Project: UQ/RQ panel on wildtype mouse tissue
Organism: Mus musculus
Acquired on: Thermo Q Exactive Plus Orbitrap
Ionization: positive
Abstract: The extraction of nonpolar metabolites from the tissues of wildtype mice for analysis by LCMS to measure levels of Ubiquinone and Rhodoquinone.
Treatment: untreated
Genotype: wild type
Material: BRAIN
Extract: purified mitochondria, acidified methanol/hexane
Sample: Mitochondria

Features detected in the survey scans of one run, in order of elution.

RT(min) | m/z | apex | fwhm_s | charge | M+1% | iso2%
11.13 | 793.248 | 8.3e4 | 3 | - | - | -
11.13 | 828.553 | 5.9e4 | 2 | - | - | -
11.13 | 822.581 | 4.5e4 | 1 | - | - | -
11.13 | 770.567 | 8.7e4 | 4 | - | - | -
11.13 | 787.474 | 6.1e4 | 2 | - | - | -
11.13 | 864.525 | 4.6e4 | 1 | - | - | -
11.13 | 798.543 | 1.1e5 | 1 | - | - | -
11.13 | 745.574 | 5.5e4 | 13 | - | - | -
11.14 | 903.570 | 7.0e4 | 2 | - | - | -
11.14 | 803.553 | 4.7e4 | 1 | - | - | -
11.14 | 928.583 | 4.4e4 | 9 | - | - | -
11.15 | 798.555 | 9.4e4 | 1 | - | - | -
11.15 | 844.545 | 8.0e4 | 3 | - | - | -
11.15 | 910.547 | 6.5e4 | 9 | - | - | -
11.15 | 851.481 | 5.3e4 | 8 | - | - | -
11.15 | 899.493 | 4.3e4 | 11 | - | - | -
11.15 | 884.552 | 1.5e5 | 1 | - | - | -
11.15 | 828.542 | 5.8e4 | 2 | - | - | -
11.15 | 822.594 | 5.0e4 | 2 | - | - | -
11.15 | 900.540 | 5.5e4 | 4 | - | - | -
11.15 | 867.489 | 4.4e4 | 3 | - | - | -
11.15 | 820.598 | 1.2e5 | 1 | - | - | -
11.15 | 819.574 | 6.6e4 | 2 | - | - | -
11.15 | 889.579 | 5.1e4 | 1 | - | - | -
11.16 | 773.533 | 6.6e4 | 3 | - | - | -
11.17 | 903.595 | 8.2e4 | 2 | - | - | -
11.17 | 828.550 | 5.8e4 | 1 | - | - | -
11.17 | 925.508 | 5.2e4 | 4 | 1 | 76 | -
11.17 | 772.510 | 1.2e5 | 1 | - | - | -
11.17 | 844.535 | 7.1e4 | 4 | 1 | 58 | -
11.17 | 761.300 | 4.8e4 | 1 | - | - | -
11.17 | 821.588 | 5.1e4 | 12 | - | - | -
11.18 | 883.513 | 5.8e4 | 1 | - | - | -
11.18 | 772.531 | 1.1e5 | 2 | - | - | -
11.19 | 891.461 | 6.8e4 | 7 | - | - | -
11.19 | 856.560 | 4.9e4 | 2 | - | - | -
11.19 | 884.554 | 1.5e5 | 1 | - | - | -
11.19 | 734.671 | 1.2e5 | 3 | - | - | -
11.19 | 744.560 | 8.8e4 | 1 | - | - | -
11.19 | 758.224 | 8.0e4 | 27 | - | - | -
11.19 | 903.598 | 7.7e4 | 1 | - | - | -
11.20 | 886.562 | 9.1e4 | 9 | - | - | -
11.20 | 908.515 | 6.4e4 | 1 | - | - | -
11.20 | 854.569 | 1.6e5 | 1 | - | - | -
11.20 | 903.570 | 5.4e4 | 2 | - | - | -
11.20 | 820.595 | 1.1e5 | 7 | - | - | -
11.20 | 793.246 | 9.6e4 | 2 | - | - | -
11.20 | 883.534 | 8.2e4 | 4 | - | - | -
11.20 | 803.545 | 4.2e4 | 2 | - | - | -
11.21 | 819.557 | 6.8e4 | 3 | - | - | -
11.21 | 744.567 | 9.3e4 | 4 | - | - | -
11.21 | 719.582 | 6.3e4 | 2 | - | - | -
11.21 | 817.542 | 6.6e4 | 6 | - | - | -
11.22 | 734.671 | 1.2e5 | 2 | 1 | 46 | -
11.22 | 798.538 | 8.6e4 | 2 | - | - | -
11.22 | 894.471 | 6.7e4 | 1 | - | - | -
11.22 | 745.578 | 5.1e4 | 13 | - | - | -
11.22 | 910.551 | 5.7e4 | 2 | - | - | -
11.22 | 787.475 | 5.0e4 | 3 | - | - | -
11.23 | 839.553 | 1.3e5 | 2 | - | - | -
11.23 | 772.531 | 9.7e4 | 2 | - | - | -
11.23 | 773.533 | 5.8e4 | 1 | - | - | -
11.24 | 760.292 | 9.7e4 | 4 | - | - | -
11.24 | 760.808 | 9.7e4 | 0 | - | - | -
11.24 | 852.487 | 5.0e4 | 1 | - | - | -
11.24 | 925.510 | 5.0e4 | 10 | - | - | -
11.24 | 798.553 | 8.7e4 | 2 | - | - | -
11.24 | 821.587 | 5.9e4 | 3 | - | - | -
11.25 | 787.485 | 4.3e4 | 3 | - | - | -
11.25 | 805.564 | 6.5e4 | 9 | - | - | -
11.25 | 803.541 | 5.7e4 | 1 | - | - | -
11.26 | 758.229 | 7.2e4 | 0 | - | - | -
11.26 | 903.569 | 7.0e4 | 9 | - | - | -
11.26 | 779.562 | 6.7e4 | 2 | - | - | -
11.26 | 744.578 | 9.2e4 | 2 | - | - | -
11.27 | 772.577 | 9.7e4 | 1 | - | - | -
11.27 | 703.558 | 6.3e4 | 7 | - | - | -
11.27 | 852.499 | 6.2e4 | 15 | - | - | -
11.27 | 851.471 | 5.6e4 | 2 | - | - | -
11.27 | 883.536 | 7.4e4 | 2 | - | - | -
11.27 | 761.814 | 5.8e4 | 19 | - | - | -
11.27 | 877.516 | 1.4e5 | 11 | - | - | -
11.27 | 845.536 | 4.3e4 | 1 | - | - | -
11.28 | 820.586 | 1.1e5 | 1 | - | - | -
11.28 | 822.589 | 4.7e4 | 4 | - | - | -
11.28 | 879.564 | 6.8e4 | 8 | - | - | -
11.28 | 705.560 | 4.6e4 | 1 | - | - | -
11.28 | 819.579 | 9.1e4 | 1 | - | - | -
11.28 | 745.575 | 4.4e4 | 1 | - | - | -
11.29 | 839.552 | 1.4e5 | 2 | - | - | -
11.29 | 760.808 | 1.1e5 | 3 | - | - | -
11.29 | 856.562 | 5.9e4 | 5 | - | - | -
11.29 | 758.221 | 7.3e4 | 2 | - | - | -
11.29 | 862.501 | 7.8e4 | 1 | - | - | -
11.29 | 891.463 | 7.2e4 | 9 | - | - | -
11.29 | 735.673 | 6.1e4 | 12 | - | - | -
11.29 | 844.527 | 6.0e4 | 2 | - | - | -
11.29 | 928.580 | 5.3e4 | 9 | - | - | -
11.29 | 842.567 | 4.3e4 | 2 | - | - | -
11.30 | 719.574 | 6.6e4 | 15 | - | - | -
